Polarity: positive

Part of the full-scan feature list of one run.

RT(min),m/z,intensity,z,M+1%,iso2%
7.11,187.926,3.6e1,-,-,-
7.11,243.879,2.6e1,-,-,-
7.18,115.964,2.4e2,1,8,-
7.18,137.964,5.9e1,-,-,-
7.18,125.964,4.3e1,-,-,-
7.18,182.963,3.3e1,-,-,-
7.18,147.942,3.2e1,-,-,-
7.19,140.953,8.4e1,-,-,-
7.19,130.966,3.9e1,-,-,-
7.24,112.958,3.2e1,-,-,-
7.26,139.987,5.7e1,-,-,-
7.26,243.885,2.7e1,-,-,-
7.28,140.992,7.6e1,-,-,-
7.29,155.004,2.7e1,-,-,-
7.31,154.967,4.4e1,-,-,-
7.35,130.966,4.0e1,-,-,-
7.36,112.015,8.8e1,-,-,-
7.36,186.983,4.5e1,-,-,-
7.38,112.959,2.9e1,-,-,-
7.47,141.959,1.2e2,-,-,-
7.50,114.965,3.7e1,-,-,-
7.52,181.927,2.9e1,-,-,-
7.55,111.018,2.3e2,-,-,-
7.55,112.015,1.1e2,-,-,-
7.60,138.979,8.9e1,-,-,-
7.64,135.970,2.5e1,-,-,-
7.67,112.955,3.2e1,-,-,-
7.70,182.964,3.1e1,-,-,-
7.74,139.987,4.9e1,-,-,-
7.74,243.881,3.6e1,-,-,-
7.74,100.961,2.9e1,-,-,-
7.77,111.018,1.6e2,-,-,-
7.77,112.015,6.2e1,-,-,-
7.79,187.922,3.7e1,-,-,-
7.79,128.952,3.5e1,-,-,-
7.81,125.965,4.5e1,-,-,-
7.81,187.925,3.1e1,-,-,-
7.84,142.991,3.4e1,-,-,-
7.86,184.985,7.8e1,-,-,-
7.87,112.959,3.6e1,-,-,-
7.89,178.993,2.9e1,-,-,-
7.92,130.967,4.4e1,-,-,-
7.98,243.883,3.6e1,-,-,-
8.06,138.977,7.1e1,-,-,-
8.06,241.884,2.7e1,-,-,-
8.09,145.928,2.6e1,-,-,-
8.13,145.956,6.6e1,-,-,-
8.13,142.990,2.9e1,-,-,-
8.15,100.958,2.8e1,-,-,-
8.20,101.965,5.7e1,-,-,-
8.20,187.927,3.6e1,-,-,-
8.20,185.986,2.9e1,-,-,-
8.23,187.921,3.7e1,2,17,-
8.23,149.936,2.6e1,-,-,-
8.25,139.986,5.1e1,-,-,-
8.25,243.884,3.8e1,-,-,-
8.25,109.970,2.6e1,-,-,-
8.28,113.964,1.2e2,-,-,-
8.30,128.952,3.0e1,-,-,-
8.32,114.969,3.4e1,-,-,-
8.32,155.001,2.9e1,-,-,-
8.32,185.923,2.8e1,-,-,-
8.33,112.958,3.6e1,-,-,-
8.33,187.927,3.6e1,-,-,-
8.43,112.958,3.6e1,-,-,-
8.43,241.880,2.8e1,-,-,-
8.49,140.993,7.6e1,-,-,-
8.49,128.952,2.9e1,-,-,-
8.50,234.096,5.0e1,-,-,-
8.50,154.967,4.2e1,-,-,-
8.52,111.018,1.6e2,-,-,-
8.52,112.016,5.8e1,-,-,-
8.59,178.990,2.7e1,-,-,-
8.60,140.991,6.5e1,-,-,-
8.60,187.924,3.9e1,-,-,-
8.71,184.986,7.0e1,-,-,-
8.74,243.884,4.2e1,-,-,-
8.76,241.881,3.2e1,-,-,-
8.76,182.962,3.2e1,-,-,-
8.77,142.986,3.5e1,-,-,-
8.77,135.970,2.7e1,-,-,-
8.84,111.017,1.5e2,-,-,-
8.84,112.015,6.7e1,-,-,-
8.84,241.886,3.3e1,-,-,-
8.86,184.984,7.3e1,-,-,-
8.86,140.951,6.1e1,-,-,-
8.86,186.952,4.0e1,-,-,-
8.91,114.964,3.1e1,-,-,-
8.93,184.925,2.8e1,-,-,-
9.01,182.962,3.7e1,-,-,-
9.03,128.953,3.0e1,-,-,-
9.05,466.222,8.5e1,-,-,-
9.05,100.959,3.0e1,-,-,-
9.06,101.009,5.9e1,1,15,-
9.06,432.239,3.6e1,-,-,-
9.06,185.924,3.0e1,-,-,-
9.06,111.519,2.5e1,-,-,-
9.08,111.018,1.8e2,-,-,-
9.08,112.016,6.7e1,-,-,-
9.11,186.984,4.2e1,-,-,-
9.11,184.922,2.5e1,-,-,-
9.18,466.214,9.1e1,-,-,-
9.18,489.101,8.4e1,-,-,-
9.18,432.233,5.1e1,1,32,-
9.18,187.926,4.4e1,-,-,-
9.18,489.267,2.6e1,-,-,-
9.20,387.176,8.5e2,1,28,5
9.20,418.218,1.7e2,1,28,-
9.20,474.245,1.5e2,1,27,-
9.20,404.204,1.1e2,1,26,-
9.20,486.098,3.6e1,1,44,-
9.22,121.064,1.3e2,1,15,-
9.22,105.069,8.0e1,-,-,-
9.22,323.042,5.3e1,-,-,-
9.22,267.120,4.9e1,-,-,-
9.22,491.096,4.5e1,-,-,-
9.22,409.156,3.5e1,-,-,-
9.22,114.965,2.8e1,-,-,-
9.23,467.225,3.4e1,-,-,-
9.27,241.883,3.1e1,-,-,-
9.30,185.922,2.8e1,-,-,-
9.40,185.985,2.8e1,-,-,-
9.42,140.953,6.2e1,-,-,-
9.42,114.969,2.7e1,-,-,-
9.45,145.954,8.5e1,-,-,-
9.47,139.988,5.2e1,-,-,-
9.47,128.951,3.0e1,-,-,-
9.51,243.880,5.7e1,-,-,-
9.52,100.959,3.4e1,-,-,-
9.57,241.881,3.4e1,-,-,-
9.64,125.966,3.6e1,-,-,-
9.71,114.965,3.6e1,-,-,-
9.79,140.956,5.5e1,-,-,-
9.83,243.885,5.6e1,-,-,-
9.86,111.017,2.1e2,-,-,-
9.86,112.016,8.4e1,-,-,-
9.91,186.983,4.2e1,-,-,-
9.93,125.964,2.8e1,-,-,-
9.95,141.957,1.0e2,-,-,-
9.98,142.991,3.1e1,-,-,-
10.02,137.967,4.2e1,-,-,-
10.05,140.992,7.4e1,-,-,-
10.07,111.018,1.4e2,-,-,-
10.15,245.882,2.7e1,-,-,-
10.19,125.965,3.0e1,-,-,-
10.20,133.975,5.9e1,-,-,-
10.22,184.924,3.1e1,-,-,-
10.27,112.959,3.4e1,-,-,-
10.29,182.964,3.9e1,-,-,-
10.32,243.882,5.5e1,-,-,-
10.36,186.957,4.8e1,-,-,-
10.56,128.951,3.0e1,-,-,-
10.58,354.283,4.8e1,1,19,-
10.58,187.923,4.1e1,-,-,-
10.59,241.885,4.5e1,-,-,-
10.64,111.018,2.1e2,-,-,-
10.66,140.952,4.4e1,-,-,-
10.68,114.965,2.6e1,-,-,-
10.68,125.965,2.6e1,-,-,-
10.70,100.958,2.6e1,-,-,-
10.71,133.974,4.2e1,-,-,-
10.71,101.073,2.7e1,-,-,-
10.73,138.979,7.7e1,-,-,-
10.76,111.018,1.9e2,-,-,-
10.76,112.015,8.4e1,-,-,-
10.76,140.992,5.9e1,-,-,-
10.81,139.989,4.1e1,-,-,-
10.83,147.937,3.4e1,-,-,-
10.87,112.959,2.9e1,-,-,-
10.97,241.883,5.9e1,-,-,-
10.97,139.985,5.0e1,-,-,-
11.00,100.959,2.8e1,-,-,-
11.12,111.519,3.1e1,-,-,-
11.21,140.995,5.8e1,-,-,-
11.24,184.985,8.4e1,-,-,-
11.32,145.955,7.3e1,1,15,-
11.36,140.954,3.2e1,-,-,-
11.38,182.962,3.5e1,-,-,-
11.39,133.975,5.0e1,-,-,-
11.39,187.928,2.6e1,-,-,-
11.41,135.969,3.0e1,-,-,-
11.43,137.965,3.8e1,-,-,-
11.43,100.961,3.4e1,-,-,-
11.48,184.987,7.4e1,-,-,-
11.48,186.970,5.9e1,-,-,-
11.49,241.885,5.0e1,-,-,-
11.51,182.962,3.4e1,-,-,-
11.51,112.962,2.8e1,-,-,-
11.60,241.881,4.6e1,-,-,-
11.61,245.884,3.5e1,-,-,-
11.63,140.992,6.4e1,-,-,-
11.65,187.924,2.8e1,-,-,-
11.68,140.955,3.4e1,-,-,-
11.72,245.878,3.4e1,-,-,-
11.90,241.887,3.6e1,-,-,-
11.90,114.963,3.2e1,-,-,-
11.90,154.967,2.7e1,-,-,-
11.92,241.884,5.0e1,-,-,-
11.94,140.996,5.7e1,-,-,-
11.97,111.018,2.6e2,-,-,-
11.97,112.016,1.0e2,1,17,-
11.97,139.987,5.3e1,-,-,-
11.97,111.519,3.4e1,-,-,-
12.00,572.426,3.6e1,1,33,-
12.02,528.405,5.3e1,-,-,-
12.07,484.382,5.3e1,-,-,-
12.09,440.357,3.5e1,-,-,-
12.09,187.924,3.1e1,-,-,-
12.12,186.980,4.9e1,-,-,-
12.17,133.975,4.5e1,-,-,-
12.21,140.988,6.5e1,-,-,-
12.21,186.973,4.7e1,-,-,-
12.24,101.070,2.8e1,-,-,-
12.33,119.957,2.7e1,-,-,-
12.34,182.961,4.4e1,-,-,-
12.38,245.879,3.2e1,-,-,-
12.41,112.015,7.5e1,-,-,-
12.41,182.964,3.8e1,-,-,-
12.46,138.979,7.7e1,-,-,-
12.48,142.988,2.8e1,-,-,-
12.57,243.880,5.4e1,-,-,-
12.60,279.160,3.4e1,-,-,-
12.62,381.075,2.9e1,-,-,-
12.63,149.023,7.7e1,-,-,-
12.63,279.152,3.3e1,-,-,-
12.67,111.519,4.4e1,-,-,-
12.69,111.017,3.0e2,-,-,-
12.69,112.016,1.2e2,-,-,-
12.69,140.953,3.1e1,-,-,-
12.70,141.985,2.8e1,-,-,-
12.72,186.983,3.8e1,-,-,-
12.75,243.883,7.8e1,-,-,-
12.77,182.961,5.2e1,-,-,-
12.82,142.990,3.3e1,-,-,-
12.91,184.985,8.3e1,-,-,-
12.97,186.980,4.0e1,-,-,-
13.03,241.884,4.6e1,-,-,-
13.14,243.884,8.7e1,1,20,48
13.14,182.963,5.0e1,-,-,-
13.18,113.964,6.7e1,-,-,-
13.21,140.991,6.9e1,-,-,-
13.30,138.978,8.9e1,-,-,-
13.33,250.866,2.6e1,-,-,-
13.38,158.965,2.8e1,-,-,-
13.42,186.979,3.7e1,-,-,-
13.43,139.987,5.0e1,-,-,-
13.43,111.519,3.7e1,-,-,-
13.43,112.516,2.8e1,-,-,-
13.50,101.073,2.9e1,-,-,-
13.55,111.018,2.6e2,-,-,-
13.55,112.015,1.2e2,-,-,-
13.55,111.519,3.3e1,-,-,-
13.60,133.974,4.6e1,-,-,-
13.62,140.993,6.3e1,-,-,-
13.64,186.981,3.6e1,-,-,-
13.69,570.465,2.7e1,-,-,-
13.77,790.591,4.3e1,1,45,-
13.77,834.606,2.8e1,-,-,-
13.84,140.992,6.2e1,-,-,-
13.84,186.980,3.4e1,-,-,-
13.88,746.561,5.2e1,-,-,-
13.88,703.543,3.7e1,-,-,-
13.93,659.515,3.9e1,-,-,-
13.99,615.490,3.4e1,1,38,-
14.01,570.460,7.9e1,1,41,15
14.01,615.478,3.2e1,-,-,-
14.05,526.433,8.6e1,-,-,-
14.05,571.457,3.5e1,1,34,-
14.05,655.269,3.0e1,-,-,-
14.08,482.406,5.2e1,-,-,-
14.08,790.574,2.5e1,-,-,-
14.10,241.882,3.3e1,-,-,-
14.10,494.170,3.2e1,-,-,-
14.10,446.120,3.1e1,-,-,-
14.10,527.429,2.9e1,-,-,-
14.11,445.117,6.0e1,-,-,-
14.11,746.557,5.7e1,1,45,-
14.11,463.127,3.2e1,-,-,-
14.13,702.534,7.3e1,1,39,-
14.13,139.990,3.2e1,-,-,-
14.16,112.016,8.9e1,-,-,-
14.20,658.509,9.0e1,1,30,-
14.22,182.961,6.7e1,-,-,-
14.23,245.880,4.3e1,-,-,-
14.27,614.481,8.9e1,-,-,-
14.28,570.454,8.7e1,1,36,-
14.28,133.975,4.1e1,-,-,-
14.35,140.996,4.1e1,-,-,-
14.39,482.402,5.9e1,-,-,-
14.39,186.982,3.1e1,-,-,-
14.42,655.272,3.4e1,-,-,-
14.44,658.509,3.6e1,-,-,-
14.44,111.519,3.1e1,-,-,-
14.45,111.018,3.0e2,-,-,-
14.45,112.015,1.1e2,-,-,-
14.45,655.280,3.1e1,-,-,-
14.50,614.482,5.0e1,-,-,-
14.50,149.932,2.6e1,-,-,-
14.56,427.372,5.1e1,-,-,-
14.57,111.017,2.2e2,-,-,-
14.59,243.883,9.2e1,-,-,-
14.64,256.260,9.6e1,-,-,-
14.73,427.378,5.5e1,-,-,-
14.86,270.277,1.3e2,-,-,-
14.90,282.277,1.3e2,-,-,-
14.95,140.994,5.0e1,-,-,-
14.96,138.977,6.5e1,-,-,-
15.00,100.959,2.9e1,-,-,-
15.01,111.519,2.7e1,-,-,-
15.05,141.959,5.8e1,-,-,-
15.07,145.955,6.2e1,-,-,-
15.08,184.986,5.8e1,-,-,-
15.08,223.991,3.3e1,-,-,-
15.08,244.886,2.6e1,-,-,-
15.10,621.270,1.1e2,-,-,-
15.10,147.938,4.3e1,-,-,-
15.12,113.965,6.7e1,-,-,-
15.12,620.258,5.2e1,-,-,-
15.15,243.884,1.4e2,-,-,-
15.15,182.962,8.9e1,-,-,-
15.17,391.282,2.8e1,-,-,-
15.19,284.908,3.6e1,-,-,-
15.19,658.507,3.5e1,-,-,-
15.19,111.519,2.7e1,-,-,-
15.22,100.507,4.1e2,-,-,-
15.22,245.879,6.8e1,-,-,-
15.24,111.018,2.5e2,-,-,-
15.24,100.011,1.3e2,-,-,-
15.24,112.015,1.0e2,-,-,-
15.24,102.507,2.6e1,-,-,-
15.25,101.009,6.5e1,-,-,-
15.25,241.882,3.5e1,-,-,-
15.25,144.982,3.1e1,-,-,-
15.27,139.988,5.3e1,-,-,-
15.29,243.883,1.5e2,-,-,-
15.29,570.454,3.8e1,-,-,-
15.30,184.987,6.6e1,-,-,-
15.30,141.960,6.0e1,-,-,-
15.30,223.987,3.7e1,-,-,-
15.30,669.291,3.6e1,-,-,-
15.32,101.507,6.8e1,-,-,-
15.32,614.481,3.5e1,-,-,-
15.34,537.146,5.0e1,-,-,-
15.36,115.964,2.6e2,-,-,-
15.36,371.099,1.7e2,1,33,24
15.36,554.172,1.4e2,1,58,-
15.36,568.190,9.0e1,1,46,39
15.36,519.138,5.0e1,-,-,-
15.36,582.208,3.4e1,-,-,-
15.36,135.971,3.3e1,-,-,-
15.36,427.379,2.7e1,-,-,-
15.37,117.960,1.2e2,-,-,-
15.37,138.978,1.0e2,-,-,-
15.37,133.975,7.1e1,-,-,-
15.41,241.886,3.5e1,-,-,-
15.42,614.473,3.7e1,1,43,-
15.44,658.509,3.3e1,1,58,-
15.46,282.278,2.7e1,-,-,-
15.47,147.935,3.9e1,-,-,-
15.47,338.336,3.8e1,-,-,-
15.51,272.273,2.4e2,-,-,-
15.51,614.479,3.8e1,-,-,-
15.51,103.959,2.7e1,-,-,-
15.53,223.985,3.2e1,-,-,-
15.56,112.016,1.3e2,-,-,-
15.56,391.287,2.8e1,-,-,-
15.58,111.018,2.5e2,-,-,-
15.61,149.933,4.7e1,-,-,-
15.61,715.201,3.0e1,-,-,-
15.63,245.880,5.2e1,-,-,-
15.63,138.981,5.1e1,-,-,-
15.64,385.348,6.3e1,-,-,-
15.71,338.339,3.8e2,1,27,5
15.71,384.346,2.8e2,-,-,-
15.73,484.408,6.5e1,1,39,-
15.73,406.329,3.6e1,-,-,-
15.73,614.488,3.1e1,-,-,-
15.75,669.291,3.7e1,-,-,-
15.75,570.457,3.7e1,-,-,-
15.78,536.159,2.8e1,-,-,-
15.81,147.932,4.2e1,-,-,-
15.81,385.349,2.9e1,-,-,-
15.83,408.922,9.7e1,1,36,51
15.83,406.933,5.4e1,-,-,-
15.83,407.921,3.3e1,-,-,-
15.83,614.482,2.6e1,-,-,-
15.87,100.010,3.8e1,-,-,-
15.93,100.012,3.7e1,-,-,-
15.97,147.934,4.5e1,-,-,-
16.00,284.293,2.4e2,-,-,-
16.05,149.933,4.2e1,-,-,-
16.05,228.193,3.5e1,-,-,-
16.07,310.308,3.8e2,1,23,-
16.07,138.977,2.7e1,-,-,-
16.09,384.348,3.4e1,-,-,-
16.14,147.931,3.2e1,-,-,-
16.15,102.089,3.8e1,-,-,-
16.22,336.324,1.1e2,-,-,-
16.22,284.294,2.7e1,-,-,-
16.31,628.194,1.4e2,1,53,-
